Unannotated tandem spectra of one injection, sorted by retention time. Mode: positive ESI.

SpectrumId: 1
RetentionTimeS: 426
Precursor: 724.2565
data:
- [685.4379, 100]
- [683.2347, 28]
- [686.4434, 25]
- [685.2297, 11]
- [684.2315, 9]
- [686.2319, 5]
- [667.2010, 4]
- [703.4485, 2]

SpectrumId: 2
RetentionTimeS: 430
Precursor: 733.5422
data:
- [733.5438, 100]
- [688.4297, 11]
- [315.1781, 10]
- [591.5353, 9]
- [625.8123, 6]
- [689.4163, 6]
- [316.1180, 5]
- [322.3133, 5]
- [593.5507, 4]
- [631.4217, 4]
- [689.6788, 4]

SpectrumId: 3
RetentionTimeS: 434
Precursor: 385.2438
data:
- [273.1198, 100]
- [385.2398, 77]
- [160.9928, 63]
- [274.1203, 24]
- [102.0118, 18]
- [161.9957, 10]
- [324.3177, 7]
- [118.9690, 6]
- [103.0016, 6]
- [281.0623, 5]
- [162.9942, 4]
- [275.1103, 4]
- [275.0042, 3]

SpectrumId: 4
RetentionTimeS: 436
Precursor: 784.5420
data:
- [122.0971, 100]
- [123.0924, 13]
- [124.0909, 11]
- [118.1195, 6]
- [552.3167, 5]
- [452.3114, 5]
- [663.4665, 5]
- [609.4164, 4]
- [551.4033, 4]
- [607.3974, 4]
- [608.3901, 4]
- [495.2381, 3]
- [664.4520, 3]

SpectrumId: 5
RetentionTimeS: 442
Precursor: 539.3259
data:
- [497.2761, 100]
- [498.2789, 22]
- [537.3925, 20]
- [441.2219, 18]
- [539.3291, 17]
- [442.2131, 12]
- [499.2593, 11]
- [286.1816, 9]
- [288.2124, 5]
- [223.0696, 5]
- [260.1611, 5]
- [274.1793, 4]
- [523.5468, 4]
- [449.3445, 4]
- [517.2797, 4]
- [516.3008, 4]
- [369.2072, 4]

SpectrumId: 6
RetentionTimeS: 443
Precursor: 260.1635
data:
- [260.1604, 100]
- [175.0597, 37]
- [146.0482, 7]
- [147.0576, 7]
- [188.0763, 6]
- [159.0588, 5]
- [186.0623, 5]
- [176.0722, 5]
- [235.0893, 5]
- [133.0480, 4]
- [161.0668, 4]
- [233.1387, 4]
- [202.1004, 4]

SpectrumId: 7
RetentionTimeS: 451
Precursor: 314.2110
data:
- [175.0626, 100]
- [188.0713, 50]
- [202.0838, 33]
- [159.0668, 30]
- [312.1924, 26]
- [186.0506, 25]
- [174.0525, 23]
- [192.0627, 18]
- [312.3484, 18]
- [147.0679, 17]
- [185.0868, 16]
- [176.0766, 14]
- [189.0710, 14]
- [212.0600, 13]
- [146.0539, 8]

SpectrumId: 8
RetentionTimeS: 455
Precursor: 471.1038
data:
- [172.1162, 100]
- [368.3491, 70]
- [311.2977, 49]
- [468.4442, 38]
- [116.0528, 32]
- [328.3241, 23]
- [469.3969, 18]
- [329.3278, 17]
- [370.3591, 15]
- [369.3630, 13]
- [128.1405, 11]
- [313.2250, 11]
- [396.3316, 10]
- [107.0853, 10]
- [131.0793, 9]
- [413.3885, 9]
- [286.0340, 8]
- [330.3172, 8]
- [313.2980, 8]
- [362.0576, 8]
- [331.1402, 7]
- [454.3908, 7]

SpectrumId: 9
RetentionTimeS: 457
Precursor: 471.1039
data:
- [172.1147, 100]
- [368.3511, 87]
- [311.2984, 66]
- [468.4440, 27]
- [369.3536, 21]
- [116.0535, 15]
- [328.3181, 13]
- [469.4128, 11]
- [190.0283, 9]
- [370.3638, 9]
- [136.0216, 8]
- [102.0952, 8]
- [267.2816, 8]
- [173.1127, 8]
- [190.1602, 8]
- [286.0340, 8]
- [271.1302, 7]
- [312.3087, 7]
- [260.1703, 7]
- [429.3635, 7]
- [450.2420, 7]
- [134.9977, 6]

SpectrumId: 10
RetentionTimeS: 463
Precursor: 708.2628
data:
- [667.2319, 100]
- [668.2360, 49]
- [669.2266, 29]
- [670.2308, 18]
- [653.2054, 9]
- [651.2001, 9]
- [333.0606, 8]
- [383.0845, 8]
- [685.2513, 6]
- [652.2058, 5]
- [385.0792, 5]
- [315.0420, 4]
- [686.2521, 4]
- [433.1234, 4]
- [301.0253, 4]
- [317.0287, 4]
- [319.0330, 4]
- [399.0875, 3]
- [635.1736, 3]
- [299.0384, 3]
- [292.9962, 3]
- [671.2359, 3]

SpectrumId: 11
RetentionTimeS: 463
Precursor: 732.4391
data:
- [732.4321, 100]
- [526.2678, 36]
- [258.1541, 14]
- [527.2744, 13]
- [676.3814, 8]
- [403.1928, 8]
- [240.1398, 7]
- [528.2738, 7]
- [658.3669, 6]
- [427.1825, 6]
- [682.4783, 6]
- [426.1832, 5]
- [470.2021, 5]
- [686.4472, 5]
- [162.0625, 5]
- [199.0944, 4]
- [508.2682, 4]
- [159.0671, 4]
- [288.1931, 4]
- [345.1897, 4]
- [286.1809, 4]
- [430.9189, 4]

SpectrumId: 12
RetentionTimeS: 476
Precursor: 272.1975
data:
- [270.1867, 100]
- [185.0764, 96]
- [159.0659, 89]
- [184.0791, 70]
- [175.0639, 67]
- [172.0767, 43]
- [146.0500, 42]
- [134.0588, 37]
- [147.0763, 37]
- [182.0994, 32]
- [107.0720, 24]
- [186.0729, 24]

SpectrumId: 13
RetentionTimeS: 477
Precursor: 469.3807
data:
- [368.3505, 100]
- [311.2950, 84]
- [369.3576, 48]
- [172.1185, 38]
- [287.1746, 24]
- [328.3287, 22]
- [469.3867, 18]
- [290.0680, 13]
- [450.4296, 13]
- [122.1084, 12]
- [313.3023, 12]
- [85.0671, 12]
- [358.7883, 12]
- [116.0575, 11]
- [414.3753, 11]
- [208.0716, 10]
- [467.8153, 10]
- [330.8949, 10]
- [158.9636, 8]
- [268.0208, 8]
- [354.3350, 8]
- [274.0864, 7]

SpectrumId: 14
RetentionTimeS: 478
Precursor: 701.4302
data:
- [701.4261, 100]
- [226.9436, 17]
- [563.4884, 12]
- [183.1926, 11]
- [677.4796, 10]
- [258.1482, 9]
- [244.1385, 8]
- [395.2896, 8]
- [129.9863, 8]
- [260.1590, 8]

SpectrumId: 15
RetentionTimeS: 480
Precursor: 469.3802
data:
- [368.3525, 100]
- [172.1156, 36]
- [311.2934, 26]
- [287.1782, 25]
- [312.2973, 20]
- [328.3166, 20]
- [116.0511, 17]
- [369.3535, 16]
- [184.1696, 9]
- [103.0930, 7]
- [370.3640, 7]
- [173.1162, 7]
- [323.0474, 6]
- [83.0804, 6]
- [301.1818, 5]
- [104.9718, 5]
- [306.1915, 5]
- [412.3910, 4]
- [466.8175, 3]

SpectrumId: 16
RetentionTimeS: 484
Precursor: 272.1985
data:
- [272.2010, 100]
- [184.0757, 35]
- [185.0784, 21]
- [188.0735, 20]
- [172.0822, 15]
- [270.1828, 14]
- [159.0713, 11]
- [168.0823, 11]
- [160.0748, 9]
- [193.0625, 8]
- [176.0684, 8]
- [214.1006, 7]
- [175.0634, 6]
- [186.0944, 6]

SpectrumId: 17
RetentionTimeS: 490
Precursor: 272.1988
data:
- [270.1883, 100]
- [172.0721, 98]
- [185.0774, 98]
- [159.0667, 80]
- [184.0743, 58]
- [186.0796, 33]
- [158.0590, 29]
- [168.1033, 28]
- [160.0658, 25]
- [257.1134, 25]
- [146.0564, 23]
- [187.0511, 21]
- [197.0674, 19]
- [198.0888, 19]

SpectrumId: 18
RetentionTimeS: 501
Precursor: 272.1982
data:
- [184.0765, 100]
- [270.1820, 91]
- [159.0673, 62]
- [172.0757, 60]
- [175.0609, 49]
- [186.0667, 46]
- [185.0770, 44]
- [187.0609, 34]
- [225.0755, 23]
- [174.0612, 19]
- [173.0871, 17]

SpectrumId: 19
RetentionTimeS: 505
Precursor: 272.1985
data:
- [272.2006, 100]
- [172.0729, 29]
- [184.0717, 24]
- [270.1807, 24]
- [159.0681, 21]
- [185.0839, 18]
- [175.0602, 17]
- [186.0561, 10]
- [147.0673, 8]
- [188.0637, 8]
- [270.3205, 7]
- [183.0625, 7]
- [157.0880, 7]
- [174.0518, 6]
- [187.0947, 5]
- [168.0747, 4]
- [200.0718, 3]

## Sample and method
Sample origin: Pseudomonas aeruginosa
Acquired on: microTOF LC
Preparation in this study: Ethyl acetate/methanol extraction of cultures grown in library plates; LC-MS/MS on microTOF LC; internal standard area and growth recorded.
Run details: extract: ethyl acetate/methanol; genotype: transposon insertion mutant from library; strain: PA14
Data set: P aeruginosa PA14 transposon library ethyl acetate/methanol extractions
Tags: proteomics
